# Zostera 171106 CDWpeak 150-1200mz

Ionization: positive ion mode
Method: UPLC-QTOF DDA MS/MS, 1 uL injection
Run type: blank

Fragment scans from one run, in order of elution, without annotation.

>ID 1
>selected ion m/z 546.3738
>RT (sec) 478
  Peak m/z       Int.
=====================
  325.3132          3
  378.2852          5
  378.3034          3
  381.2974          3
  410.3764          6
  446.3571        100
  447.3631         49
  448.3369          8
  448.3571         39
  449.3581         10
  450.3452          2
  450.4567          2
  486.3874         47
  486.4065         21
  487.3761          4
  487.3898         13
  488.3768          9
  488.3931         13
  489.3802          3
  489.4012          2

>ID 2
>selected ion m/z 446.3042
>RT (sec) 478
  Peak m/z       Int.
=====================
  150.1271         16
  156.0009         16
  159.9868         15
  173.1357         15
  180.1372         75
  180.1490         17
  195.9197         17
  262.2275         19
  308.9928         22
  311.3012         59
  312.2892         43
  312.3018        100
  313.2987         31
  319.1721         24
  323.0825         34
  325.0828         22
  326.3237         19
  327.3192         14
  346.3122         18
  348.2502         18
  363.1398         14
  384.1501         19
  391.3686         17
  410.3951         17
  419.9566         18
  429.3175         18
  431.3378         15
  446.3078         19

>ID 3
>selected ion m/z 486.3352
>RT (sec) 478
  Peak m/z       Int.
=====================
  152.1448          9
  164.1368         13
  188.1055         13
  241.1107         10
  255.9075         10
  281.1823          9
  293.2893         11
  301.0629         10
  303.0645         10
  320.0748         12
  340.3261         12
  351.2974         10
  365.1463         39
  366.1521         26
  385.8240         13
  389.0545         10
  408.1295         18
  419.3310         10
  441.3377         15
  442.2295          9
  442.5373         10
  445.0574         15
  445.2576         17
  450.4109        100
  451.4044         22
  451.4221         48
  453.2965          9
  471.3380         11

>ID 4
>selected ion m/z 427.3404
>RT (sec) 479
  Peak m/z       Int.
=====================
  309.2784          2
  311.2947         20
  324.3258        100
  325.3298         19

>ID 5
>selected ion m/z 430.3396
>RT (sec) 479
  Peak m/z       Int.
=====================
  311.2945        100
  312.2880          6
  312.3032         14
  325.3241          2
  326.3297          5

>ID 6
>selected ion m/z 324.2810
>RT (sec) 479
  Peak m/z       Int.
=====================
  243.8851        100
  244.8844         14
  245.8795         28
  285.1022         20
  285.1674         31

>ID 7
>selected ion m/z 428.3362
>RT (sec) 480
  Peak m/z       Int.
=====================
  311.2948         10
  324.3260        100
  325.3292         27
  326.3353          2

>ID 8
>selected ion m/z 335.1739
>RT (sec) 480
  Peak m/z       Int.
=====================
  157.1245         19
  177.1351         34
  177.1569         19
  185.0041         24
  187.0043         17
  187.0125         34
  189.0122         16
  212.1948         16
  233.2251         27
  256.9106         20
  257.0981         25
  257.1080         61
  257.2824         24
  274.1902         21
  278.7321         16
  279.0246         33
  294.2469         20
  298.1198         25
  298.1355         22
  303.3090        100
  303.3224         20
  321.3050         20
  321.3178         91
  335.1735         76

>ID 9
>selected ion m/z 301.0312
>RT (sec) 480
  Peak m/z       Int.
=====================
  172.8636         47
  186.1190         47
  207.2005         46
  217.8885         80
  217.9648         66
  217.9945        100
  219.8755         76
  242.1535         63
  256.2283         66
  259.0464         68
  262.1469         72
  263.1973         54
  267.2234         45
  275.2747         47
  284.2947         87
  285.1848         91
  299.0135         46

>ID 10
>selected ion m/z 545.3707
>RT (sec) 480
  Peak m/z       Int.
=====================
  336.2062          3
  352.2908          3
  357.0690          3
  378.2891         11
  378.3065          3
  379.2944          3
  380.2763          3
  383.3062          3
  403.2422          3
  410.3721          3
  427.6967          3
  429.6758          3
  446.3550        100
  447.3488          9
  447.3680         22
  448.3518         44
  448.3677         21
  449.3430          3
  449.3660          4
  457.1332          3
  471.2999          3
  486.3896         57
  487.3881         19
  488.3783         19
  489.3798          8
  489.3994          5
  528.4692          4
  530.4172          3

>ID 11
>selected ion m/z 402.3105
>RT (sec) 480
  Peak m/z       Int.
=====================
  219.9937          5
  261.0451         10
  276.0570          4
  283.2635        100
  284.2693         16
  311.2993          3
  363.1130          2
  365.1357          3

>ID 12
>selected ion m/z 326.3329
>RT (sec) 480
  Peak m/z       Int.
=====================
  155.0318          4
  229.1043         18
  243.8841         34
  245.8819         13
  246.8835          3
  254.2449          3
  285.1008          5
  285.1672        100
  286.1719         15
  326.3317         11

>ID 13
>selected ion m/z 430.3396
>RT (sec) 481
  Peak m/z       Int.
=====================
  311.2950        100
  312.2973         17
  325.3304          5
  326.3332         15

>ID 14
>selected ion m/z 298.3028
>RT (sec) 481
  Peak m/z       Int.
=====================
  217.8857        100
  217.9676         94

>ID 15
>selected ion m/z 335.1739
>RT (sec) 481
  Peak m/z       Int.
=====================
  167.1403         48
  177.1701         15
  187.0043         13
  190.8647         15
  193.1620         12
  215.8831         41
  217.1998         13
  252.8607         17
  253.1185         12
  254.2546         26
  254.8711         12
  256.8955         16
  256.9181         12
  257.0989         19
  261.0430         14
  270.2882         21
  281.0504         44
  282.2799         14
  289.1447         15
  292.0138         15
  293.2460         13
  295.0123         16
  296.0280         12
  297.2374         15
  303.3049         42
  305.2526         14
  321.3177        100
  335.1705         56

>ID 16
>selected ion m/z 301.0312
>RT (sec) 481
  Peak m/z       Int.
=====================
  150.9682         41
  191.1788         97
  217.9688        100
  217.9949         50
  218.8893         62
  219.9939         63
  220.0412         46
  220.9433         38
  227.0728         46
  230.9111         42
  245.0722         38
  245.1673         47
  256.1867         46
  257.2432         50
  260.1711         61
  261.1064         51
  263.1248         46
  282.0522         41
  282.2893         50
  283.2675         51
  284.9346         63
  285.2022         49

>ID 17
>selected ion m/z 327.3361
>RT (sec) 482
  Peak m/z       Int.
=====================
  155.0338          8
  229.1078         15
  243.8846         12
  244.8860          9
  245.8812         30
  254.2485         15
  285.1679        100
  286.1707         35

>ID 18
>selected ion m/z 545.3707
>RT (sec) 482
  Peak m/z       Int.
=====================
  173.0320          3
  258.9141          3
  313.1702          3
  359.0726          3
  378.2977          9
  379.2887          7
  383.1511          3
  385.2635          3
  393.2288          4
  405.2509          4
  410.3870          5
  420.8251          4
  446.3571        100
  447.3609         26
  448.3535         19
  449.3622          6
  454.2815          3
  463.1768          4
  485.3005          3
  486.3871         61
  487.3756          3
  487.3978         14
  488.3829         26
  488.4007         13
  510.3319          3
  529.2620          3
  530.4526          3
  545.3710          3

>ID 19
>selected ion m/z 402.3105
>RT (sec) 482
  Peak m/z       Int.
=====================
  261.0410          8
  276.0561          3
  283.2638        100
  284.2696         11
  402.3068          3

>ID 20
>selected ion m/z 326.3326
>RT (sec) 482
  Peak m/z       Int.
=====================
  155.0312          4
  215.8889          4
  229.1055         14
  243.8840         49
  244.8862          7
  245.8797         16
  246.8812          6
  247.8757          4
  285.1042          9
  285.1676        100
  286.1741         13

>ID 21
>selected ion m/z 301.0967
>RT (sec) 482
  Peak m/z       Int.
=====================
  175.0594         29
  176.9522         21
  185.1194         22
  193.0884         20
  217.8878         33
  217.9579         30
  217.9713         27
  218.9832         61
  219.8830         36
  219.9908         31
  233.1622         41
  243.1488         33
  246.2160         19
  256.1831         20
  260.0368         30
  261.1723        100
  262.8868         21
  263.1181         25
  263.2004         24
  263.2430         20
  284.1631         27
  285.1926         28
  301.0956         56

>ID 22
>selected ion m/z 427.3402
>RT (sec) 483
  Peak m/z       Int.
=====================
  309.2805          9
  311.2948         64
  312.3004          6
  324.3261        100
  325.3289         16
  326.3333          2

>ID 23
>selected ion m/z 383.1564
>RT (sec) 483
  Peak m/z       Int.
=====================
  159.1132         13
  254.1018          6
  254.8776          6
  261.0399         12
  261.0550         15
  262.0555          9
  267.1229          9
  299.1360         10
  300.8789         16
  301.0763         13
  301.1052         13
  324.3109         15
  324.3226         38
  324.3361         45
  324.3531         16
  325.3336         22
  327.1434         14
  338.3764         16
  341.2191         11
  344.2390          9
  345.1339          8
  366.3804         10
  366.3914         14
  368.3802         72
  368.3977        100
  369.3221          9
  369.3905         15
  376.8516          6

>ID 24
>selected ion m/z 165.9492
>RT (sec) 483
  Peak m/z       Int.
=====================
  149.9858        100

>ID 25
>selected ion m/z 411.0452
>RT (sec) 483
  Peak m/z       Int.
=====================
  170.1216          5
  170.9956          6
  211.8898          5
  257.8899          7
  295.2625         10
  327.1366          5
  328.1532          7
  329.1483          5
  351.1837          6
  352.3443          9
  352.3562         40
  352.3699         33
  353.3549         11
  354.3788         10
  366.4073          7
  366.4208          8
  369.2437          7
  369.3893          5
  371.1445         11
  371.1678         43
  372.3202          6
  373.1228          5
  373.1583          7
  373.2288          9
  373.2504          6
  394.3999          7
  394.4199         10
  396.4208        100

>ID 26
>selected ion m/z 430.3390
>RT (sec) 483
  Peak m/z       Int.
=====================
  311.2950        100
  312.2997         19

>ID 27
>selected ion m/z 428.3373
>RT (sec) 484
  Peak m/z       Int.
=====================
  309.2793         13
  310.2846          4
  311.2944        100
  312.2983         16
  324.3270         45
  325.3258          6
  325.3391          4

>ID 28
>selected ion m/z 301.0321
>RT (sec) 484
  Peak m/z       Int.
=====================
  180.0003         51
  212.2387         35
  217.9623         78
  219.0240         37
  220.0626         56
  226.2220         36
  227.1703         53
  233.1392         41
  260.9514         38
  261.1683        100
  261.1808         45
  261.9157         41
  265.1823         46
  283.1540         36
  284.2937         71
  285.1749         38

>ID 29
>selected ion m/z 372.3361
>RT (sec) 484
  Peak m/z       Int.
=====================
  180.1470         17
  187.0110          7
  255.2314         60
  256.2293         13
  268.2617        100
  268.2720         71
  280.2679          9
  283.2647         43
  285.1306         12
  287.1036          7
  300.9546          9
  310.3484         32
  331.1923         12
  331.2226         13
  333.2092         15
  334.1665         18
  335.1998          9
  335.2653          7
  348.1938         12
  354.3754        100
  355.0787         11
  355.3809         32
  356.2812          8
  357.3304         16
  358.2517         16
  372.3365         26

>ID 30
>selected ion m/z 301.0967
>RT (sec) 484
  Peak m/z       Int.
=====================
  217.8743         64
  217.8855         67
  218.8629        100
  219.8886         53
  221.9742         72
  229.2073         57
  235.1691         90
  259.0546         60
  259.1750         65
  259.2230         71
  261.1685         53
  262.1724         58
  263.0164         76
  284.2894         65
  285.2209         66

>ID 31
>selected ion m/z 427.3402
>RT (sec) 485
  Peak m/z       Int.
=====================
  309.2816         14
  310.2814          3
  311.2948        100
  312.2973          7
  312.3125          3
  324.3266         43
  325.3276          8

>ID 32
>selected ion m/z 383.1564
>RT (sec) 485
  Peak m/z       Int.
=====================
  201.0109          7
  258.2399          4
  300.8682          8
  301.0639          5
  309.2025          4
  311.2456          4
  324.3291         50
  325.3271          7
  325.3376          5
  327.1442          4
  338.3902          5
  341.1684          5
  341.1982          5
  341.2139         13
  342.2205          5
  343.2293          5
  345.1441          4
  345.2396          5
  348.3711          4
  350.3787          7
  351.3855          4
  366.3810          8
  367.2816          4
  368.3932        100
  369.3918          7

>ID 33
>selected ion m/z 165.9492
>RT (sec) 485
  Peak m/z       Int.
=====================
  155.9765        100

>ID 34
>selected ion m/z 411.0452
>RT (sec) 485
  Peak m/z       Int.
=====================
  153.0506          5
  170.0386          6
  197.0802         13
  217.1932          6
  241.1932          6
  258.1075          4
  263.2348          5
  290.1358          5
  290.8969          6
  291.2231          6
  329.1526          6
  331.1274          9
  333.2928          8
  338.9626          5
  346.2412          9
  352.3666         45
  352.3996          5
  366.3953          5
  368.9890          5
  369.3810          6
  371.1693         52
  372.1534          5
  378.2829          7
  390.6757          4
  394.4082         18
  396.4218        100
  397.4186          5

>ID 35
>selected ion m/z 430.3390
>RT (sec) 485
  Peak m/z       Int.
=====================
  308.2233          2
  310.2840          3
  311.2949        100
  312.2963         15
  313.3061          2

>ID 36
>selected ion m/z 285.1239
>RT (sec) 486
  Peak m/z       Int.
=====================
  202.8532         30
  205.1360         28
  215.8870         34
  215.8995         40
  215.9103         36
  217.8961         26
  226.1553         36
  240.2345         75
  243.8786         70
  243.8902        100
  244.8829         52
  244.8932         43
  245.8710         23
  245.8807         61
  245.8919         23
  269.2441         27

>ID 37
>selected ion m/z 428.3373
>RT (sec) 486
  Peak m/z       Int.
=====================
  308.2216          2
  309.2779         13
  310.2829          3
  311.2952        100
  312.2901          5
  312.3042          7
  324.3275         15
  325.3350          3

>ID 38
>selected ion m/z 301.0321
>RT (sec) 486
  Peak m/z       Int.
=====================
  184.1277         49
  184.9988         40
  185.1520         43
  187.1176         37
  217.8817        100
  219.9065         45
  231.2538         38
  234.8863         55
  245.1023         74
  257.2339         45
  259.9955         38
  262.2447         38
  262.9148         48
  263.0155         48
  263.1587         37
  285.1882         38

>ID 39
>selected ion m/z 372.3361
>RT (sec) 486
  Peak m/z       Int.
=====================
  178.9734         11
  189.1721         14
  201.1330         12
  216.1842         12
  227.1986         20
  234.0919         17
  238.9699         14
  255.2356         81
  255.2440         35
  256.2352         19
  268.1398         19
  268.2654         94
  269.2638         46
  283.2656         27
  293.2590         13
  310.3425         24
  312.2455         19
  316.2297         12
  329.2102         18
  331.2006         14
  332.2300         14
  333.0965         18
  335.2215         13
  335.2566         13
  336.3666         23
  354.3638         64
  354.3784        100
  355.3731         13

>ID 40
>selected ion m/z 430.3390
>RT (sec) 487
  Peak m/z       Int.
=====================
  310.2880          3
  311.2956        100
  312.2993         16

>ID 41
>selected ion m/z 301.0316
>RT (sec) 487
  Peak m/z       Int.
=====================
  207.0219         44
  212.2550         36
  217.8868         77
  217.9996         79
  237.2231         41
  241.9075         37
  249.1992         43
  258.9687         39
  259.2121         51
  261.1537         63
  262.2672         44
  267.2326         39
  283.1865        100
  285.2252         49

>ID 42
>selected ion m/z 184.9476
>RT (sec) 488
  Peak m/z       Int.
=====================
  149.9866         89
  165.0500         78
  166.0548         74
  168.0731         89
  172.1058         85
  173.1489        100
  178.1205         89

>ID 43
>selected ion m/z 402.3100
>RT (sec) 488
  Peak m/z       Int.
=====================
  283.2634        100
  284.2692         12

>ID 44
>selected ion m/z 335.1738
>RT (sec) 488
  Peak m/z       Int.
=====================
  163.1516         22
  184.1704         31
  187.0128         29
  207.0364         11
  219.2151         11
  223.1373         15
  252.0759         13
  252.8519         11
  293.2014         12
  294.2531         18
  295.2155         17
  295.2516         41
  296.1959         14
  296.2379         32
  296.3318         17
  297.2929         12
  298.1641         19
  303.3049         28
  317.2982         15
  321.3162        100
  335.1698         86

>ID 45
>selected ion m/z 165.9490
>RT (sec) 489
  Peak m/z       Int.
=====================
  149.9906        100
  155.9756         98

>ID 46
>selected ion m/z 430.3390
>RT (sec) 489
  Peak m/z       Int.
=====================
  311.2952        100
  312.2993         19

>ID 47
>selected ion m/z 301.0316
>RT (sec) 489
  Peak m/z       Int.
=====================
  155.0293         58
  201.0172         57
  212.2392         62
  213.8427         46
  217.8877        100
  219.0186         51
  220.9558         80
  226.2189         43
  238.1515         67
  240.1664         45
  245.2333         43
  252.2573         46
  258.8813         64
  259.0395         62
  260.9479         58
  262.1405         57
  262.1565         51
  263.1268         70
  265.2420         48
  284.2888         63
  284.3000         63

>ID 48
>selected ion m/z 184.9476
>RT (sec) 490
  Peak m/z       Int.
=====================
  151.9984         42
  152.0680         42
  161.0551        100
  169.0747         46
  173.0919         52

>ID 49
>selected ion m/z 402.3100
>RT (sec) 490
  Peak m/z       Int.
=====================
  283.2628        100
  284.2700         15

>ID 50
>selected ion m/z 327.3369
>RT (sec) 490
  Peak m/z       Int.
=====================
  186.2251         17
  243.8857         24
  244.8815         23
  245.8793        100
  246.8817         32
  247.8828         21
  285.1658         17

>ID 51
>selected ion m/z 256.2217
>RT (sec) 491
  Peak m/z       Int.
=====================
  161.8127         57
  169.0355         43
  173.1317        100
  201.0494         47
  204.1503         56
  216.2381         53
  217.0812         66
  217.1650         94
  217.8830         84
  218.0724         43
  218.1055         57
  231.0265         49
  241.2000         53
  256.2255         61
